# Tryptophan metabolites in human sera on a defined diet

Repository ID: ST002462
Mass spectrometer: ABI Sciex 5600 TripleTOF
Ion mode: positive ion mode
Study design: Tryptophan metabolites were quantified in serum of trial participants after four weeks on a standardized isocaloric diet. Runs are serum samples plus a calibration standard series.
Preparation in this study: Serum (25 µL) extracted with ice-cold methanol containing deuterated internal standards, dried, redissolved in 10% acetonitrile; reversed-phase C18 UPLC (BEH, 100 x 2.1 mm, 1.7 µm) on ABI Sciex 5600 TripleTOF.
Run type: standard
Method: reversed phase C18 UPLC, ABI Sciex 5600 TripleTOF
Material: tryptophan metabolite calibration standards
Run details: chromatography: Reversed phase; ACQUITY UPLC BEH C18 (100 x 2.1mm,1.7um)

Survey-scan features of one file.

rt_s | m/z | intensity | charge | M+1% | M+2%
780 | 359.342 | 6.5e1 | - | - | -
782 | 107.058 | 1.5e2 | - | - | -
782 | 356.119 | 1.5e2 | - | - | -
782 | 239.156 | 1.4e2 | - | - | -
782 | 175.167 | 1.4e2 | - | - | -
782 | 158.134 | 1.3e2 | - | - | -
782 | 141.106 | 1.1e2 | - | - | -
782 | 351.222 | 9.8e1 | - | - | -
782 | 165.108 | 9.2e1 | - | - | -
784 | 295.224 | 1.9e2 | - | - | -
784 | 107.094 | 1.8e2 | - | - | -
784 | 226.208 | 1.7e2 | - | - | -
784 | 191.200 | 1.6e2 | - | - | -
784 | 94.073 | 1.5e2 | - | - | -
784 | 315.213 | 1.5e2 | - | - | -
784 | 237.210 | 1.3e2 | - | - | -
784 | 307.262 | 1.2e2 | - | - | -
784 | 325.203 | 1.2e2 | - | - | -
784 | 267.227 | 1.1e2 | - | - | -
784 | 365.238 | 1.0e2 | - | - | -
784 | 81.076 | 9.2e1 | - | - | -
784 | 97.072 | 9.2e1 | - | - | -
784 | 198.100 | 8.8e1 | - | - | -
784 | 227.190 | 8.7e1 | - | - | -
784 | 134.082 | 8.5e1 | - | - | -
784 | 105.963 | 8.4e1 | - | - | -
784 | 131.130 | 8.3e1 | - | - | -
784 | 142.981 | 8.2e1 | - | - | -
784 | 99.053 | 8.1e1 | - | - | -
784 | 93.078 | 7.9e1 | - | - | -
784 | 313.275 | 7.9e1 | - | - | -
784 | 83.945 | 6.5e1 | - | - | -
784 | 283.296 | 5.8e1 | - | - | -
787 | 257.168 | 2.1e2 | - | - | -
787 | 140.001 | 2.1e2 | - | - | -
787 | 309.205 | 2.0e2 | - | - | -
787 | 187.080 | 2.0e2 | - | - | -
787 | 265.174 | 1.9e2 | - | - | -
787 | 151.127 | 1.8e2 | - | - | -
787 | 242.313 | 1.7e2 | - | - | -
787 | 155.123 | 1.6e2 | - | - | -
787 | 139.053 | 1.3e2 | - | - | -
787 | 171.098 | 1.2e2 | - | - | -
787 | 261.141 | 1.2e2 | - | - | -
787 | 178.143 | 1.2e2 | - | - | -
787 | 385.234 | 1.1e2 | - | - | -
787 | 213.208 | 8.5e1 | - | - | -
787 | 116.981 | 7.9e1 | - | - | -
787 | 169.139 | 7.6e1 | - | - | -
787 | 86.067 | 6.9e1 | - | - | -
789 | 95.057 | 2.0e2 | - | - | -
789 | 109.111 | 1.8e2 | - | - | -
789 | 243.912 | 1.5e2 | - | - | -
789 | 92.044 | 1.2e2 | - | - | -
789 | 88.119 | 1.0e2 | - | - | -
789 | 113.044 | 1.0e2 | - | - | -
789 | 183.193 | 8.8e1 | - | - | -
789 | 57.056 | 8.5e1 | - | - | -
789 | 149.148 | 7.9e1 | - | - | -
789 | 185.174 | 7.8e1 | - | - | -
789 | 128.081 | 6.2e1 | - | - | -
794 | 265.209 | 1.9e2 | - | - | -
794 | 336.170 | 1.7e2 | - | - | -
794 | 211.121 | 1.6e2 | - | - | -
794 | 209.139 | 1.4e2 | - | - | -
794 | 371.360 | 1.4e2 | - | - | -
794 | 207.159 | 1.4e2 | - | - | -
794 | 234.118 | 1.4e2 | - | - | -
794 | 297.278 | 1.3e2 | - | - | -
794 | 102.137 | 1.2e2 | - | - | -
794 | 221.143 | 9.6e1 | - | - | -
794 | 333.247 | 9.4e1 | - | - | -
794 | 110.071 | 9.4e1 | - | - | -
794 | 52.009 | 9.3e1 | - | - | -
794 | 171.163 | 8.8e1 | - | - | -
794 | 351.298 | 8.5e1 | - | - | -
794 | 323.225 | 8.1e1 | - | - | -
794 | 163.092 | 8.0e1 | - | - | -
796 | 185.135 | 2.1e2 | - | - | -
796 | 169.105 | 1.8e2 | - | - | -
796 | 355.115 | 1.8e2 | - | - | -
796 | 150.042 | 1.8e2 | - | - | -
796 | 199.192 | 1.7e2 | - | - | -
796 | 141.997 | 1.5e2 | - | - | -
796 | 178.178 | 1.5e2 | - | - | -
796 | 153.071 | 1.4e2 | - | - | -
796 | 121.112 | 1.4e2 | - | - | -
796 | 240.227 | 1.4e2 | - | - | -
796 | 143.003 | 1.4e2 | - | - | -
796 | 141.010 | 1.2e2 | - | - | -
796 | 239.152 | 1.2e2 | - | - | -
796 | 267.223 | 1.0e2 | - | - | -
798 | 267.193 | 9.5e1 | - | - | -
805 | 248.100 | 1.5e2 | - | - | -
805 | 172.117 | 7.5e1 | - | - | -
807 | 253.138 | 1.2e2 | - | - | -
807 | 235.120 | 9.6e1 | - | - | -
810 | 255.226 | 2.1e2 | - | - | -
810 | 429.297 | 2.1e2 | - | - | -
810 | 419.370 | 1.9e2 | - | - | -
810 | 193.106 | 1.8e2 | - | - | -
810 | 291.229 | 1.6e2 | - | - | -
810 | 181.177 | 1.2e2 | - | - | -
810 | 147.128 | 1.1e2 | - | - | -
810 | 179.162 | 1.0e2 | - | - | -
810 | 376.126 | 8.9e1 | - | - | -
810 | 221.212 | 8.7e1 | - | - | -
810 | 204.161 | 8.6e1 | - | - | -
812 | 337.276 | 2.1e2 | - | - | -
812 | 224.095 | 1.5e2 | - | - | -
812 | 339.296 | 1.5e2 | - | - | -
812 | 307.189 | 1.3e2 | - | - | -
812 | 249.174 | 1.2e2 | - | - | -
812 | 239.264 | 9.0e1 | - | - | -
812 | 281.284 | 6.5e1 | - | - | -
814 | 367.226 | 1.1e2 | - | - | -
814 | 143.120 | 8.0e1 | - | - | -
817 | 237.139 | 1.7e2 | - | - | -
817 | 289.216 | 6.8e1 | - | - | -
819 | 249.140 | 1.3e2 | - | - | -
819 | 269.241 | 9.3e1 | - | - | -
819 | 225.134 | 8.2e1 | - | - | -
821 | 207.196 | 2.1e2 | - | - | -
821 | 54.036 | 1.2e2 | - | - | -
821 | 197.176 | 1.1e2 | - | - | -
821 | 283.296 | 1.1e2 | - | - | -
821 | 123.066 | 1.0e2 | - | - | -
821 | 384.376 | 9.2e1 | - | - | -
821 | 258.130 | 8.7e1 | - | - | -
821 | 163.165 | 8.7e1 | - | - | -
821 | 51.013 | 6.2e1 | - | - | -
823 | 234.118 | 2.0e2 | - | - | -
823 | 317.249 | 1.8e2 | - | - | -
823 | 371.363 | 1.7e2 | - | - | -
823 | 343.175 | 1.6e2 | - | - | -
823 | 283.150 | 1.6e2 | - | - | -
823 | 489.425 | 1.5e2 | - | - | -
823 | 266.207 | 1.4e2 | - | - | -
823 | 213.170 | 1.4e2 | - | - | -
823 | 253.132 | 1.3e2 | - | - | -
823 | 235.159 | 1.3e2 | - | - | -
823 | 443.390 | 1.2e2 | - | - | -
823 | 269.207 | 1.1e2 | - | - | -
823 | 177.182 | 1.1e2 | - | - | -
823 | 395.379 | 1.0e2 | - | - | -
823 | 357.191 | 9.9e1 | - | - | -
823 | 165.108 | 9.3e1 | - | - | -
823 | 259.145 | 8.8e1 | - | - | -
823 | 133.943 | 8.6e1 | - | - | -
823 | 309.168 | 8.3e1 | - | - | -
823 | 148.101 | 8.2e1 | - | - | -
823 | 181.179 | 8.1e1 | - | - | -
823 | 401.351 | 8.1e1 | - | - | -
823 | 141.996 | 6.9e1 | - | - | -
826 | 197.136 | 1.3e2 | - | - | -
826 | 244.218 | 1.3e2 | - | - | -
826 | 235.232 | 1.2e2 | - | - | -
826 | 203.074 | 7.9e1 | - | - | -
828 | 355.155 | 9.0e1 | - | - | -
830 | 351.302 | 1.1e2 | - | - | -
830 | 209.140 | 1.0e2 | - | - | -
830 | 242.151 | 1.0e2 | - | - | -
830 | 195.196 | 9.7e1 | - | - | -
830 | 281.173 | 9.1e1 | - | - | -
830 | 139.054 | 9.0e1 | - | - | -
830 | 437.393 | 8.1e1 | - | - | -
833 | 263.228 | 1.9e2 | - | - | -
833 | 255.261 | 1.8e2 | - | - | -
833 | 196.126 | 1.8e2 | - | - | -
833 | 268.134 | 1.6e2 | - | - | -
833 | 385.231 | 1.5e2 | - | - | -
833 | 113.143 | 1.5e2 | - | - | -
833 | 267.154 | 1.4e2 | - | - | -
833 | 323.186 | 1.4e2 | - | - | -
833 | 368.347 | 1.4e2 | - | - | -
833 | 311.264 | 1.4e2 | - | - | -
833 | 355.112 | 1.4e2 | - | - | -
833 | 170.116 | 1.3e2 | - | - | -
833 | 203.164 | 1.2e2 | - | - | -
833 | 155.099 | 1.1e2 | - | - | -
833 | 167.124 | 1.1e2 | - | - | -
833 | 171.166 | 9.8e1 | - | - | -
833 | 90.984 | 9.5e1 | - | - | -
833 | 207.123 | 9.0e1 | - | - | -
833 | 151.146 | 9.0e1 | - | - | -
833 | 149.107 | 8.4e1 | - | - | -
833 | 116.981 | 8.2e1 | - | - | -
833 | 116.154 | 7.7e1 | - | - | -
833 | 171.096 | 6.4e1 | - | - | -
833 | 117.945 | 5.4e1 | - | - | -
835 | 371.208 | 1.9e2 | - | - | -
835 | 383.343 | 1.9e2 | - | - | -
835 | 442.357 | 1.7e2 | - | - | -
835 | 273.141 | 1.5e2 | - | - | -
835 | 181.142 | 1.5e2 | - | - | -
835 | 337.272 | 1.3e2 | - | - | -
835 | 271.147 | 1.2e2 | - | - | -
835 | 293.170 | 1.2e2 | - | - | -
835 | 235.124 | 1.1e2 | - | - | -
835 | 99.958 | 1.0e2 | - | - | -
